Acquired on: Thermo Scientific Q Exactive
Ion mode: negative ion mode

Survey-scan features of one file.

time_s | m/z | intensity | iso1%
886 | 134.973 | 4.7e4 | -
886 | 144.027 | 4.4e4 | -
887 | 101.981 | 2.8e5 | -
887 | 232.979 | 2.5e5 | -
887 | 344.958 | 2.4e5 | -
887 | 278.000 | 1.7e5 | -
887 | 270.942 | 1.6e5 | -
887 | 235.953 | 1.1e5 | -
887 | 99.038 | 1.0e5 | -
887 | 173.957 | 8.8e4 | -
887 | 114.020 | 7.7e4 | -
887 | 466.953 | 7.5e4 | -
887 | 384.950 | 7.3e4 | -
887 | 283.028 | 7.0e4 | -
887 | 197.994 | 6.9e4 | -
887 | 450.922 | 6.2e4 | -
887 | 155.947 | 5.3e4 | -
887 | 188.939 | 5.0e4 | -
887 | 622.916 | 4.3e4 | -
887 | 200.023 | 4.0e4 | -
889 | 140.991 | 2.7e5 | -
889 | 352.945 | 2.6e5 | -
889 | 426.961 | 2.5e5 | -
889 | 258.986 | 1.8e5 | -
889 | 434.948 | 1.8e5 | -
889 | 235.181 | 1.2e5 | -
889 | 156.998 | 1.1e5 | -
889 | 322.995 | 9.7e4 | -
889 | 548.956 | 8.5e4 | -
889 | 257.015 | 7.7e4 | -
889 | 140.977 | 7.0e4 | -
889 | 294.000 | 6.6e4 | -
889 | 141.057 | 6.5e4 | -
890 | 186.038 | 4.0e5 | -
890 | 166.983 | 3.8e5 | -
890 | 442.992 | 3.2e5 | -
890 | 343.001 | 2.8e5 | -
890 | 590.967 | 2.6e5 | -
890 | 516.951 | 2.3e5 | -
890 | 508.964 | 2.3e5 | -
890 | 352.212 | 2.0e5 | -
890 | 299.006 | 1.9e5 | -
890 | 227.005 | 1.8e5 | -
890 | 224.999 | 1.7e5 | -
890 | 180.931 | 1.4e5 | -
890 | 98.975 | 1.3e5 | -
890 | 313.171 | 1.3e5 | -
890 | 245.097 | 1.3e5 | -
890 | 267.090 | 1.3e5 | -
890 | 413.170 | 9.7e4 | -
890 | 215.015 | 9.4e4 | -
890 | 556.944 | 8.0e4 | -
890 | 109.041 | 7.6e4 | -
892 | 236.065 | 3.6e5 | -
892 | 201.020 | 3.0e5 | -
892 | 197.048 | 2.8e5 | -
892 | 265.075 | 1.6e5 | -
892 | 494.969 | 1.5e5 | -
892 | 524.995 | 1.4e5 | -
892 | 82.003 | 1.3e5 | -
892 | 425.004 | 1.3e5 | -
892 | 282.057 | 1.3e5 | -
892 | 101.006 | 1.3e5 | -
892 | 395.174 | 1.2e5 | -
892 | 463.012 | 1.1e5 | -
892 | 98.975 | 1.1e5 | -
892 | 99.038 | 1.0e5 | -
892 | 268.041 | 1.0e5 | -
892 | 141.124 | 9.6e4 | -
892 | 141.051 | 8.8e4 | -
892 | 117.001 | 8.7e4 | -
892 | 350.044 | 8.4e4 | -
892 | 140.989 | 7.6e4 | -
892 | 156.028 | 6.5e4 | -
892 | 365.031 | 4.7e4 | -
893 | 598.954 | 3.5e5 | -
893 | 137.027 | 1.8e5 | -
893 | 113.993 | 1.2e5 | -
893 | 546.474 | 1.2e5 | -
893 | 364.060 | 1.1e5 | -
893 | 639.956 | 1.1e5 | -
893 | 140.839 | 1.0e5 | -
893 | 483.966 | 1.0e5 | -
893 | 212.090 | 9.8e4 | -
893 | 140.975 | 8.2e4 | -
894 | 606.970 | 2.5e5 | -
894 | 802.953 | 2.2e5 | -
894 | 565.969 | 1.9e5 | -
894 | 203.032 | 1.7e5 | -
894 | 381.009 | 1.6e5 | -
894 | 576.972 | 1.5e5 | -
894 | 836.976 | 1.3e5 | -
894 | 262.876 | 1.2e5 | -
894 | 432.047 | 1.2e5 | -
894 | 524.967 | 1.2e5 | -
894 | 318.068 | 7.2e4 | -
894 | 198.074 | 7.0e4 | -
894 | 472.003 | 6.8e4 | -
894 | 140.857 | 6.7e4 | -
896 | 658.976 | 3.8e5 | -
